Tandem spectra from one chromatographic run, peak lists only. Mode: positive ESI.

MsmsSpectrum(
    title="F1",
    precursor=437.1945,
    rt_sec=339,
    peaks=[(143.9089, 16), (161.0999, 13), (297.1724, 16), (354.1697, 15), (360.0252, 12), (369.9805, 12), (391.2415, 12), (435.2376, 13), (435.2697, 33), (437.1900, 100)]
)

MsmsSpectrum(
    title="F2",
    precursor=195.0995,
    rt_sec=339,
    peaks=[(122.0279, 14), (135.0529, 45), (136.0563, 38), (137.0634, 48), (167.0686, 100), (168.0765, 74), (177.9997, 42), (195.1020, 44)]
)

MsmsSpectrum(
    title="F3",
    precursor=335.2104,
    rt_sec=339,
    peaks=[(102.9596, 64), (198.8623, 70), (207.0994, 64), (225.1578, 60), (292.1196, 70), (298.1545, 63), (322.3214, 63), (324.1786, 60), (329.2367, 100), (333.1936, 60)]
)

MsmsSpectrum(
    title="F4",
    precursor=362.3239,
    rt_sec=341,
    peaks=[(217.2756, 12), (223.0133, 10), (227.8093, 11), (251.1775, 11), (289.1617, 12), (322.3546, 12), (327.3085, 11), (344.3165, 57), (345.3290, 13), (362.3280, 100)]
)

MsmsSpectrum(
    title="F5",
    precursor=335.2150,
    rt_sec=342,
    peaks=[(165.0526, 29), (210.1011, 31), (223.0668, 29), (223.1501, 31), (271.1612, 32), (273.1838, 53), (293.1828, 27), (317.6620, 31), (333.1985, 60), (335.2144, 100)]
)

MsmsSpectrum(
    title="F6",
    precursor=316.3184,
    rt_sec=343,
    peaks=[(106.0955, 12), (125.0967, 8), (146.0517, 8), (149.0606, 8), (211.0598, 8), (246.0838, 9), (257.9761, 9), (275.2104, 9), (279.2235, 8), (316.3209, 100)]
)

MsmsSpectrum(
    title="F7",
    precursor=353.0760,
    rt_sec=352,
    peaks=[(190.1311, 13), (191.1038, 16), (261.2185, 22), (311.1283, 100), (312.1295, 21), (313.1143, 16), (338.1635, 17), (351.1211, 15), (351.2172, 33), (353.0743, 15)]
)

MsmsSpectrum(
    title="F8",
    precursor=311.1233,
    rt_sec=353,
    peaks=[(91.0567, 13), (105.0323, 13), (142.9375, 25), (153.9738, 18), (167.1690, 14), (232.2165, 14), (249.2257, 14), (250.2826, 13), (293.2103, 29), (311.1271, 100)]
)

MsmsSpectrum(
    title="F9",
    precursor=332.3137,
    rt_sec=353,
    peaks=[(149.0630, 92), (150.0584, 42), (150.0728, 25), (266.2791, 25), (296.2879, 38), (319.7159, 42), (321.8583, 25), (330.1740, 26), (330.3005, 25), (332.3133, 100)]
)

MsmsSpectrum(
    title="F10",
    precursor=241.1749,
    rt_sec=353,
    peaks=[(134.0814, 11), (163.0689, 84), (163.0872, 93), (179.0961, 70), (212.2096, 12), (221.1893, 50), (225.1902, 82), (238.2146, 11), (239.1278, 55), (239.1678, 100)]
)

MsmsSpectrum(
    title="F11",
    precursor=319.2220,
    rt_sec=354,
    peaks=[(100.0225, 16), (145.9698, 16), (146.0997, 17), (151.0658, 17), (281.9539, 18), (299.1732, 25), (303.2146, 16), (316.3262, 20), (317.3224, 46), (319.2242, 100)]
)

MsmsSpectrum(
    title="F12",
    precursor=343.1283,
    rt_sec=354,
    peaks=[(163.0738, 39), (163.8197, 23), (197.1515, 20), (217.0759, 23), (305.1029, 20), (315.2399, 22), (318.1833, 38), (327.2541, 43), (341.2581, 37), (343.1277, 100)]
)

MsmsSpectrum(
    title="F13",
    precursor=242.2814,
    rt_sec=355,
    peaks=[(116.8558, 64), (132.9497, 91), (181.0994, 66), (197.1835, 91), (206.1928, 74), (220.8249, 83), (222.1786, 62), (225.1791, 81), (235.9035, 81), (240.2740, 100)]
)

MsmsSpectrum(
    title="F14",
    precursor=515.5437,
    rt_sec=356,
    peaks=[(149.1199, 18), (205.0825, 17), (245.2308, 22), (250.8807, 19), (258.2788, 100), (259.2827, 23), (260.2796, 18), (263.2369, 30), (316.1628, 19), (467.3422, 20)]
)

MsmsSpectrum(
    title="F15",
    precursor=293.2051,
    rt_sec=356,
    peaks=[(149.0518, 6), (217.2225, 13), (229.9619, 20), (233.0690, 20), (248.9959, 21), (258.9936, 23), (278.1700, 24), (291.1646, 16), (291.1915, 16), (293.2019, 100)]
)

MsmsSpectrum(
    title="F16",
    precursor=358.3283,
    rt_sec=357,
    peaks=[(141.0204, 54), (141.0913, 60), (174.8699, 67), (269.1554, 58), (293.3188, 57), (302.2864, 55), (305.1967, 56), (322.3111, 100), (324.3226, 57), (356.1884, 58)]
)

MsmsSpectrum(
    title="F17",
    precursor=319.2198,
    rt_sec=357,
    peaks=[(151.0657, 11), (165.1317, 11), (168.1428, 11), (179.0931, 10), (183.1431, 11), (204.0293, 10), (301.2101, 12), (316.3130, 12), (317.3068, 11), (319.2234, 100)]
)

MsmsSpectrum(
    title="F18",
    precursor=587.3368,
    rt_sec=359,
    peaks=[(111.0830, 41), (325.1577, 42), (337.1086, 73), (399.2360, 100), (415.2277, 42), (418.2581, 41), (551.3232, 44), (569.3286, 54), (570.3351, 53), (574.7441, 42)]
)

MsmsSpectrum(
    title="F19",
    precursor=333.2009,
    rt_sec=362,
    peaks=[(148.9747, 24), (203.1895, 24), (244.1123, 31), (258.2841, 24), (287.0140, 24), (287.1961, 30), (297.2325, 33), (315.1857, 29), (331.3040, 29), (333.2012, 100)]
)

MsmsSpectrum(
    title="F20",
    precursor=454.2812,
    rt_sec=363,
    peaks=[(138.1239, 27), (223.0581, 26), (223.1503, 27), (255.2292, 100), (259.1479, 24), (268.1577, 26), (295.2177, 26), (343.1265, 24), (451.2840, 28), (454.2823, 34)]
)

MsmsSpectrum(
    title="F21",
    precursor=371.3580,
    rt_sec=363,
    peaks=[(114.0928, 19), (189.1308, 19), (212.8654, 22), (282.2783, 100), (283.2755, 23), (284.2847, 22), (341.2194, 22), (354.0326, 21), (360.1669, 22), (371.3596, 63)]
)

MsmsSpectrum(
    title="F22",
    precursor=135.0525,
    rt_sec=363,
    peaks=[(121.0903, 100), (133.0739, 28), (135.0518, 65)]
)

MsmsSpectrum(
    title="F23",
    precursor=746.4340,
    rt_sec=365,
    peaks=[(127.0792, 29), (139.1127, 28), (347.1530, 28), (547.2876, 30), (550.3370, 30), (555.3584, 27), (724.0720, 28), (744.0019, 28), (744.4139, 36), (746.4338, 100)]
)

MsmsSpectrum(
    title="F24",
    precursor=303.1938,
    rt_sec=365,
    peaks=[(117.8435, 32), (153.0219, 45), (212.2383, 100), (267.3109, 45), (285.3062, 60), (290.9957, 69), (301.1288, 47), (301.2290, 51)]
)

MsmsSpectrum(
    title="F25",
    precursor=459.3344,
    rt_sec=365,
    peaks=[(114.0927, 33), (129.0952, 33), (282.2809, 100), (283.2877, 58), (385.2387, 36), (413.7979, 32), (426.3044, 36), (441.3103, 40), (446.2663, 32), (457.2923, 36)]
)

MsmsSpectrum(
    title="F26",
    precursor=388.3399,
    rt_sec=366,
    peaks=[(203.8190, 8), (246.2368, 9), (252.9120, 9), (269.2459, 50), (314.2759, 9), (317.1936, 8), (322.1685, 11), (342.1238, 11), (386.7124, 8), (388.3430, 100)]
)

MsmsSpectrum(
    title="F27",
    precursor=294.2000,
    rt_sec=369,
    peaks=[(155.0421, 84), (158.9749, 100), (177.1617, 73), (190.1333, 87), (197.2518, 85), (236.2518, 82), (252.1809, 82), (279.2296, 73), (282.7294, 69), (290.8692, 76)]
)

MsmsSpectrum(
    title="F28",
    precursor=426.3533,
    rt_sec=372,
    peaks=[(109.0975, 18), (228.9918, 21), (307.2548, 34), (308.2930, 22), (357.1501, 33), (369.1328, 20), (389.2263, 19), (397.2422, 20), (406.1456, 18), (426.3548, 100)]
)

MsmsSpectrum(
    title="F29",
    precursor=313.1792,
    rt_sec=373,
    peaks=[(91.0189, 27), (105.0366, 28), (105.0754, 29), (125.0593, 28), (130.0766, 29), (149.0610, 40), (217.1618, 28), (277.1597, 38), (298.3160, 34), (313.1833, 100)]
)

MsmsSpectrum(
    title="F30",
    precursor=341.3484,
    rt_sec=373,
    peaks=[(147.0904, 37), (163.0790, 100), (191.1428, 34), (245.1364, 43), (297.2977, 42), (303.1569, 52), (326.3055, 38), (336.6654, 38), (339.1733, 34), (339.2150, 53)]
)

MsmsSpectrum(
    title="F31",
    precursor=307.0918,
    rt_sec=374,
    peaks=[(105.0366, 16), (159.1161, 17), (163.0756, 39), (164.0823, 17), (165.0809, 17), (233.1183, 20), (263.1395, 16), (268.0861, 18), (276.1727, 17), (307.0950, 100)]
)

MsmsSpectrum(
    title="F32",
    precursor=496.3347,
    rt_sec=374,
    peaks=[(104.1077, 19), (105.1181, 8), (124.9988, 14), (184.0749, 37), (245.1298, 9), (265.1473, 8), (267.9688, 8), (355.1608, 12), (452.0793, 9), (496.3408, 100)]
)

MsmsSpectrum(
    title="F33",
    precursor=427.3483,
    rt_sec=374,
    peaks=[(91.8924, 15), (111.0835, 13), (143.9692, 14), (207.1117, 12), (259.1640, 11), (308.2963, 51), (309.2956, 28), (313.2013, 16), (357.1528, 18), (427.3538, 100)]
)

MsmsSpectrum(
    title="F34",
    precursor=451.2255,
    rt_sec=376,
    peaks=[(209.9741, 17), (222.9732, 16), (319.1464, 19), (340.2123, 18), (405.1621, 22), (408.1247, 20), (410.1589, 16), (428.1502, 18), (449.2668, 19), (451.2239, 100)]
)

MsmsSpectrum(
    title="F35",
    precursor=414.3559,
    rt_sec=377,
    peaks=[(136.1195, 22), (245.1390, 17), (252.8395, 19), (301.1461, 17), (374.2011, 20), (389.1787, 19), (397.2474, 21), (397.3211, 17), (412.6894, 24), (414.3517, 100)]
)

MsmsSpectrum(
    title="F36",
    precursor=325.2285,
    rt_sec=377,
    peaks=[(104.8651, 47), (140.1122, 31), (172.9568, 31), (188.9337, 48), (190.0844, 50), (269.1755, 44), (281.9677, 36), (289.2498, 44), (310.3078, 100), (322.0903, 36)]
)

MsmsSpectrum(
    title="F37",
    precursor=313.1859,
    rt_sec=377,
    peaks=[(91.0586, 43), (127.1151, 46), (149.0621, 100), (190.0762, 30), (199.0511, 35), (241.0212, 29), (279.2371, 30), (295.2039, 42), (298.3068, 36), (311.2527, 39)]
)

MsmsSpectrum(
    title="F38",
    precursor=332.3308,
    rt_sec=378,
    peaks=[(133.1014, 47), (149.0594, 59), (176.0672, 48), (241.0861, 53), (253.2130, 100), (296.0800, 51), (304.1758, 53), (328.1697, 51), (330.3390, 61), (332.3287, 95)]
)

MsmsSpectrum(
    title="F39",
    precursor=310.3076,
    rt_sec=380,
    peaks=[(98.9842, 28), (123.0527, 26), (124.1126, 20), (169.1950, 22), (229.1841, 22), (246.9120, 32), (280.3090, 30), (294.2162, 37), (303.1767, 24), (310.3096, 100)]
)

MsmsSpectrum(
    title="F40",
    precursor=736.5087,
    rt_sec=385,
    peaks=[(184.0792, 26), (188.8515, 28), (254.2877, 27), (379.1065, 26), (402.3628, 100), (443.2649, 31), (456.2482, 25), (670.4072, 30), (682.6192, 28), (733.4171, 27)]
)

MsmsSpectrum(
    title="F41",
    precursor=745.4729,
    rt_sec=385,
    peaks=[(255.0786, 77), (289.2260, 83), (365.1469, 66), (402.3673, 66), (449.0327, 63), (449.2268, 75), (656.4429, 79), (697.3097, 73), (735.3730, 63), (743.4456, 100)]
)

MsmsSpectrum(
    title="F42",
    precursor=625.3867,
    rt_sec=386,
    peaks=[(156.0809, 56), (188.0615, 42), (209.1209, 43), (226.9535, 47), (542.0050, 43), (610.3898, 39), (623.2873, 38), (623.3710, 64), (623.4207, 85), (625.3783, 100)]
)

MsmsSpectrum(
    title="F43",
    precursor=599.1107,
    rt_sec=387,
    peaks=[(194.0531, 25), (227.0643, 23), (244.8391, 24), (257.8159, 26), (267.2059, 22), (322.2430, 30), (429.2794, 26), (466.2665, 23), (467.1695, 23), (599.1140, 100)]
)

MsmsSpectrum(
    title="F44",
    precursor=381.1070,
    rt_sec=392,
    peaks=[(211.2097, 33), (275.1673, 42), (308.3340, 45), (334.6620, 44), (362.2314, 32), (371.6905, 35), (376.9235, 31), (379.2339, 40), (379.2804, 38), (381.1045, 100)]
)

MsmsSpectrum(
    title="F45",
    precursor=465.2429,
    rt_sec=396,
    peaks=[(155.0839, 6), (236.9922, 7), (361.2952, 6), (365.1462, 6), (385.2902, 100), (386.2956, 28), (406.1883, 9), (419.1746, 7), (458.1674, 8), (465.2414, 8)]
)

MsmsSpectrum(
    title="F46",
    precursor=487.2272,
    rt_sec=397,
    peaks=[(142.9346, 8), (240.9863, 12), (319.2200, 7), (339.2538, 7), (372.1560, 7), (383.1594, 11), (384.1573, 8), (419.1775, 12), (462.1623, 7), (487.2304, 100)]
)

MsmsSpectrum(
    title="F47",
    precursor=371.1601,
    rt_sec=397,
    peaks=[(123.1164, 12), (261.1114, 11), (328.1801, 14), (328.2123, 23), (329.1968, 33), (333.1375, 12), (347.2184, 12), (355.2679, 12), (369.1655, 15), (371.1610, 100)]
)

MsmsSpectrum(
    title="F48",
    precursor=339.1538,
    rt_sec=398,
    peaks=[(142.9394, 24), (174.9990, 29), (202.9958, 23), (313.3204, 25), (319.2244, 24), (322.0363, 23), (326.1640, 26), (329.1904, 28), (337.1015, 56), (339.1570, 100)]
)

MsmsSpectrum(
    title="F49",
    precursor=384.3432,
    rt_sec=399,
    peaks=[(149.0130, 19), (179.1411, 17), (228.2539, 18), (261.0445, 21), (279.2301, 17), (283.2548, 28), (284.2639, 16), (310.3132, 26), (382.1251, 20), (384.3436, 100)]
)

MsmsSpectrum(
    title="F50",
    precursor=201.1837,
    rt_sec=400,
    peaks=[(100.0303, 17), (103.0749, 30), (117.0946, 27), (126.8659, 26), (131.1040, 20), (175.1226, 26), (177.0691, 18), (178.9572, 23), (188.9852, 27), (201.1852, 100)]
)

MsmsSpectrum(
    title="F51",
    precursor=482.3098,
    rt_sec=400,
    peaks=[(185.7731, 33), (195.1443, 30), (244.1702, 33), (285.2014, 28), (325.9768, 37), (371.8553, 35), (397.1733, 35), (442.1794, 34), (480.2998, 29), (482.3094, 100)]
)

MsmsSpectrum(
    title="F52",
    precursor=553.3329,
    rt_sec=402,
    peaks=[(121.0318, 27), (179.1089, 30), (216.9436, 26), (336.8279, 35), (473.3374, 43), (537.3344, 42), (539.4037, 31), (551.3314, 46), (551.3513, 47), (553.3316, 100)]
)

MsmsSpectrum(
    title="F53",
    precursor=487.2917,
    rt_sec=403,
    peaks=[(133.0899, 21), (239.1483, 55), (383.2634, 21), (407.3357, 100), (408.3441, 32), (442.1826, 25), (449.2931, 21), (485.2864, 39), (485.5911, 22), (485.7851, 33)]
)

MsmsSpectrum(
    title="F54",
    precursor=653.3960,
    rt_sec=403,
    peaks=[(131.0857, 31), (193.1613, 36), (231.1432, 31), (283.1645, 40), (584.8273, 33), (650.3970, 39), (650.4631, 37), (651.4014, 48), (651.8873, 37), (653.4007, 100)]
)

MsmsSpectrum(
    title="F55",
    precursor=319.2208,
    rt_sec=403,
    peaks=[(114.1349, 15), (179.1434, 14), (191.2463, 20), (250.1747, 15), (264.2632, 22), (279.1597, 14), (314.0883, 17), (315.9960, 11), (317.2127, 33), (319.2206, 100)]
)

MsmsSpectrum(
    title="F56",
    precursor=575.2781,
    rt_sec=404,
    peaks=[(107.0838, 6), (139.9988, 6), (197.1318, 6), (265.1075, 6), (301.1696, 7), (455.3345, 13), (505.7533, 6), (553.3047, 7), (555.3432, 9), (575.2812, 100)]
)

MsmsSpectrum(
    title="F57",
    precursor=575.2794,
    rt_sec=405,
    peaks=[(142.9391, 9), (217.2752, 6), (241.1134, 5), (273.1932, 5), (274.1481, 5), (292.1030, 5), (363.2321, 6), (471.3218, 6), (541.8478, 5), (575.2834, 100)]
)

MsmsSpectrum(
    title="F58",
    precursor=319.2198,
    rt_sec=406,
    peaks=[(129.9467, 14), (235.1001, 8), (261.1537, 8), (277.1783, 10), (317.2040, 12), (319.2229, 100)]
)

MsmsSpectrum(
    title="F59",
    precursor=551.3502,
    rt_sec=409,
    peaks=[(127.0440, 10), (232.1248, 10), (254.1412, 10), (287.1406, 16), (334.1595, 11), (367.1798, 8), (465.2442, 27), (507.3207, 9), (519.8054, 10), (551.3536, 100)]
)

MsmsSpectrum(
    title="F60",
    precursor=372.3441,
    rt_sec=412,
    peaks=[(115.0854, 12), (117.9989, 10), (300.3034, 11), (311.2992, 22), (319.9786, 12), (324.3205, 12), (349.2061, 11), (358.4156, 11), (370.3875, 39), (372.3471, 100)]
)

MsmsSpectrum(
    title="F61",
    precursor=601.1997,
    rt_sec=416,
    peaks=[(97.0979, 5), (223.1345, 6), (234.0755, 5), (380.2455, 5), (425.2679, 5), (487.9277, 5), (563.8690, 5), (564.3653, 5), (599.3298, 5), (601.1991, 100)]
)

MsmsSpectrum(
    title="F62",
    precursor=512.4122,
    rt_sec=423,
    peaks=[(133.0865, 24), (169.1940, 20), (177.1122, 29), (221.1431, 24), (257.2495, 19), (302.2832, 22), (495.3915, 100), (496.3907, 26), (497.4049, 17), (512.4172, 62)]
)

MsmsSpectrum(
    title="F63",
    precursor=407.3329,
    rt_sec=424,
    peaks=[(133.0853, 29), (213.2199, 12), (221.1375, 23), (239.1503, 26), (255.0630, 14), (257.2517, 40), (301.2720, 16), (319.2925, 15), (339.1856, 14), (407.3357, 100)]
)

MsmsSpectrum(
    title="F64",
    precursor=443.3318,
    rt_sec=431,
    peaks=[(118.0619, 4), (262.7490, 4), (311.2601, 4), (325.3063, 6), (384.7823, 5), (398.1392, 4), (401.1393, 4), (441.1913, 6), (441.4070, 4), (443.3347, 100)]
)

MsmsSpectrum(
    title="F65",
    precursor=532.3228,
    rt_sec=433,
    peaks=[(120.0686, 4), (235.1313, 4), (269.2377, 4), (312.2970, 6), (335.1984, 4), (335.7598, 4), (408.3265, 4), (465.0143, 5), (485.8044, 4), (532.3279, 100)]
)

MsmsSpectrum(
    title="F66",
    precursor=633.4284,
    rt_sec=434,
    peaks=[(133.0988, 78), (147.0779, 80), (171.1081, 87), (293.1668, 100), (350.2294, 75), (394.3699, 80), (422.1874, 73), (483.3754, 75), (614.4434, 78), (631.2365, 93)]
)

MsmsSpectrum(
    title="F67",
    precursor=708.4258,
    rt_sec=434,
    peaks=[(141.8393, 15), (312.2851, 15), (365.1357, 31), (366.1497, 19), (413.2626, 15), (704.3898, 16), (705.4686, 21), (705.8485, 18), (705.9186, 17), (708.4335, 100)]
)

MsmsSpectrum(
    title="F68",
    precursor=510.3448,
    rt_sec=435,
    peaks=[(133.0857, 15), (141.1600, 8), (147.1288, 11), (236.2002, 8), (310.8381, 8), (311.3015, 32), (327.2037, 20), (388.6758, 12), (401.2379, 8), (510.3481, 100)]
)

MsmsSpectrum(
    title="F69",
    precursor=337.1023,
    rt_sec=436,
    peaks=[(158.1006, 7), (213.0742, 12), (232.1706, 3), (277.0526, 13), (291.1957, 15), (292.2053, 13), (298.1483, 20), (330.1445, 17), (335.2601, 18), (337.1040, 100)]
)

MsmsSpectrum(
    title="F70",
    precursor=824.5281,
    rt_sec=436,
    peaks=[(205.1282, 64), (630.2982, 87), (667.4777, 64), (691.5502, 64), (787.4811, 65), (821.3922, 76), (821.4421, 99), (821.5927, 72), (821.6553, 92), (824.5400, 100)]
)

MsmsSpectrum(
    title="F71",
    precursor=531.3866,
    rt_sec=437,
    peaks=[(135.1181, 6), (157.1087, 6), (161.1282, 5), (277.1721, 6), (439.3222, 5), (505.9869, 7), (510.3884, 6), (512.3909, 6), (529.3427, 12), (531.3881, 100)]
)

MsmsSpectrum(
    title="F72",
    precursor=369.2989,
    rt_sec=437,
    peaks=[(244.2236, 55), (252.1973, 70), (264.0795, 68), (309.2753, 81), (324.3194, 100), (324.3552, 68), (325.2089, 62), (325.3166, 55), (354.4068, 70), (367.1312, 93)]
)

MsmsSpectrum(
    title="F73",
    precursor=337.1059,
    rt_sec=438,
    peaks=[(133.0920, 8), (207.1685, 11), (279.8456, 17), (296.2302, 11), (321.3044, 9), (330.1407, 13), (334.9753, 7), (335.2122, 9), (335.2539, 13), (337.1035, 100)]
)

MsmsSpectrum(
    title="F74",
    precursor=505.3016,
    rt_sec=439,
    peaks=[(220.1009, 98), (231.1557, 68), (247.1620, 68), (295.0803, 74), (305.2454, 77), (421.1810, 100), (439.8683, 74), (473.3421, 68), (495.2674, 69), (502.7947, 71)]
)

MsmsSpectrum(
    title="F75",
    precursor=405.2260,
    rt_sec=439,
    peaks=[(81.9772, 9), (270.7053, 9), (325.2690, 100), (325.3448, 10), (326.2714, 30), (348.2546, 9), (389.1779, 12), (403.2842, 9), (403.3642, 15), (405.2265, 17)]
)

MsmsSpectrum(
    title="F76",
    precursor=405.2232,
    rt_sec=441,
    peaks=[(109.0995, 17), (273.1839, 15), (325.2711, 100), (325.3082, 16), (326.2738, 33), (346.2599, 16), (362.2851, 18), (403.2802, 20), (403.3823, 15), (405.2177, 17)]
)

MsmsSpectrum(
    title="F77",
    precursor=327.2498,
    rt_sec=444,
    peaks=[(123.1166, 32), (233.1632, 33), (241.0670, 29), (245.2725, 39), (255.1609, 29), (269.2304, 29), (294.2602, 35), (325.1909, 61), (325.2733, 38), (327.2509, 100)]
)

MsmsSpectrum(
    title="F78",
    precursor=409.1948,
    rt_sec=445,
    peaks=[(119.0888, 9), (204.0576, 13), (349.2655, 9), (351.2956, 8), (366.2844, 10), (367.2525, 20), (367.2792, 11), (393.3036, 8), (396.3686, 8), (409.1992, 100)]
)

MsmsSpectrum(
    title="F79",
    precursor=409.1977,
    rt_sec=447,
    peaks=[(211.1031, 32), (240.2304, 33), (254.2494, 29), (261.1055, 29), (308.3038, 29), (340.2121, 39), (343.2327, 31), (373.2347, 26), (405.8037, 33), (409.1992, 100)]
)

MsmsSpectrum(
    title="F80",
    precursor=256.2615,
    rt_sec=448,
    peaks=[(113.9883, 13), (145.8711, 14), (149.1368, 13), (156.0847, 14), (157.1234, 15), (189.1220, 10), (195.9932, 11), (233.0628, 16), (239.2286, 11), (256.2633, 100)]
)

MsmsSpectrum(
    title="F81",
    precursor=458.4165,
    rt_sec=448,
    peaks=[(96.0887, 6), (111.1166, 7), (221.1413, 7), (332.0562, 8), (339.2725, 6), (339.3234, 32), (368.8217, 6), (399.2743, 7), (402.8736, 7), (458.4198, 100)]
)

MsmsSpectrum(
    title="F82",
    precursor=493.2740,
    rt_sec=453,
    peaks=[(271.7640, 12), (288.9277, 16), (398.2094, 14), (412.8542, 12), (413.3227, 100), (414.3245, 55), (460.2961, 64), (460.7769, 14), (460.8096, 19), (461.2925, 14)]
)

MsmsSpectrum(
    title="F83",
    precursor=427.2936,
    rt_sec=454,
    peaks=[(99.0474, 37), (210.1122, 39), (265.1474, 40), (394.2673, 58), (394.7654, 36), (402.2468, 37), (405.2823, 43), (425.2787, 100), (425.7570, 72), (427.2984, 99)]
)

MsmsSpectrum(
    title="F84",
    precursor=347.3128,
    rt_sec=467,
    peaks=[(79.0363, 32), (111.1212, 44), (123.1169, 15), (133.0872, 70), (151.0965, 100), (152.0977, 18), (197.2245, 22), (215.1627, 18), (260.0651, 24), (327.2871, 19)]
)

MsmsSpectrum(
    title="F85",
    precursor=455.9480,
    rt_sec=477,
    peaks=[(232.1308, 10), (247.1210, 9), (300.7308, 9), (373.8842, 10), (422.4162, 11), (453.3564, 10), (453.8990, 11), (453.9414, 10), (454.2847, 15), (455.9504, 100)]
)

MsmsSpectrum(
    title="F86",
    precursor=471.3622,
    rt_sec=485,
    peaks=[(108.0561, 3), (133.0857, 7), (177.1108, 4), (195.1055, 4), (199.1237, 3), (215.1242, 3), (217.1461, 3), (293.9564, 3), (339.2324, 3), (471.3647, 100)]
)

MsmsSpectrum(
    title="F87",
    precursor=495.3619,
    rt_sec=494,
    peaks=[(109.0681, 7), (226.9507, 11), (229.1448, 7), (253.2570, 8), (268.8845, 7), (381.2937, 15), (385.2616, 9), (452.3534, 7), (493.7875, 8), (495.3645, 100)]
)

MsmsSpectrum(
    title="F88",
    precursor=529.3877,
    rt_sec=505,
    peaks=[(122.0675, 48), (133.0867, 100), (177.1140, 76), (199.1403, 49), (210.1161, 54), (250.8015, 52), (279.8019, 53), (315.2464, 60), (336.7537, 52), (469.3358, 74)]
)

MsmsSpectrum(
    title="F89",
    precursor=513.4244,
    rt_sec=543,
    peaks=[(149.0957, 63), (185.8873, 61), (217.1200, 82), (350.2337, 68), (362.9215, 58), (495.6532, 59), (510.3611, 61), (510.8416, 94), (510.8748, 89), (511.3982, 100)]
)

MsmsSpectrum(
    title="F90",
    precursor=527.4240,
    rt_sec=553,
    peaks=[(107.0861, 8), (183.0438, 7), (407.2411, 7), (453.3792, 7), (494.3386, 7), (524.8425, 6), (525.3463, 14), (525.4145, 14), (525.8506, 11), (527.4294, 100)]
)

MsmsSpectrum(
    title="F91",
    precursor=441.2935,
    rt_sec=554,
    peaks=[(95.0849, 25), (238.9954, 28), (264.7043, 27), (265.8129, 24), (273.8423, 20), (306.9035, 21), (376.8702, 20), (438.5121, 51), (439.5062, 21), (441.2948, 100)]
)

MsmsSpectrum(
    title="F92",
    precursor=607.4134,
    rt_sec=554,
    peaks=[(165.1167, 87), (241.1665, 96), (404.9279, 85), (423.3632, 91), (495.3614, 91), (497.3612, 91), (601.4455, 100), (605.4141, 85), (605.5380, 87), (605.7335, 89)]
)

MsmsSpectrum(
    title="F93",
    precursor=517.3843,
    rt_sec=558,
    peaks=[(185.8867, 15), (233.1124, 40), (235.1393, 14), (242.9233, 15), (251.1229, 13), (265.2118, 16), (514.3510, 13), (514.4142, 15), (515.3388, 31), (517.3847, 100)]
)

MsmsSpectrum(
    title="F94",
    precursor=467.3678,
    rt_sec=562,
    peaks=[(108.0633, 52), (133.0104, 65), (343.3280, 71), (353.3134, 59), (374.3760, 100), (402.2201, 51), (425.3950, 73), (429.4391, 56), (465.2603, 46), (465.4321, 57)]
)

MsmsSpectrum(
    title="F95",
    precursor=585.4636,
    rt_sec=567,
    peaks=[(137.1254, 57), (226.9380, 100), (255.2150, 57), (307.2979, 60), (446.2592, 57), (467.2492, 62), (519.3937, 68), (561.9997, 64), (562.3442, 63), (582.6874, 69)]
)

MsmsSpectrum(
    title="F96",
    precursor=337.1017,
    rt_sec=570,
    peaks=[(144.9741, 11), (209.8875, 13), (212.2006, 10), (215.0982, 10), (226.9537, 10), (294.2496, 11), (303.3007, 9), (322.3071, 10), (335.2624, 10), (337.0977, 100)]
)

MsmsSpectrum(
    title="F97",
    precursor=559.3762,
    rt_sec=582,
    peaks=[(226.9514, 8), (348.3807, 6), (467.8153, 6), (491.4121, 6), (524.3122, 6), (556.3425, 9), (556.3753, 11), (556.8548, 18), (556.8968, 11), (559.3785, 100)]
)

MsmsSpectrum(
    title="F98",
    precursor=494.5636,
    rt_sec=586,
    peaks=[(135.0511, 14), (156.9468, 12), (226.9545, 18), (242.2837, 13), (270.3156, 12), (270.3374, 15), (335.2092, 13), (382.3108, 15), (454.3588, 13), (494.5701, 100)]
)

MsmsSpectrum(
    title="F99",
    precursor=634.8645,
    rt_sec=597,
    peaks=[(158.9652, 73), (226.9518, 98), (362.9231, 81), (430.9117, 72), (498.8991, 100), (566.0128, 21), (566.8748, 30), (616.9030, 21), (631.4430, 28), (632.5007, 28)]
)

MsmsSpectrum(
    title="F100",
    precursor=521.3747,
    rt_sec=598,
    peaks=[(146.9798, 27), (221.1100, 23), (226.9506, 22), (270.9819, 22), (291.9923, 26), (298.3524, 26), (349.2466, 28), (362.9154, 22), (456.3477, 21), (521.3789, 100)]
)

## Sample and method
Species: Homo sapiens
Mass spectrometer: maXis
Clinical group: healthy
Material: skin swab
Extract: ethanol-water (1:1)
Method: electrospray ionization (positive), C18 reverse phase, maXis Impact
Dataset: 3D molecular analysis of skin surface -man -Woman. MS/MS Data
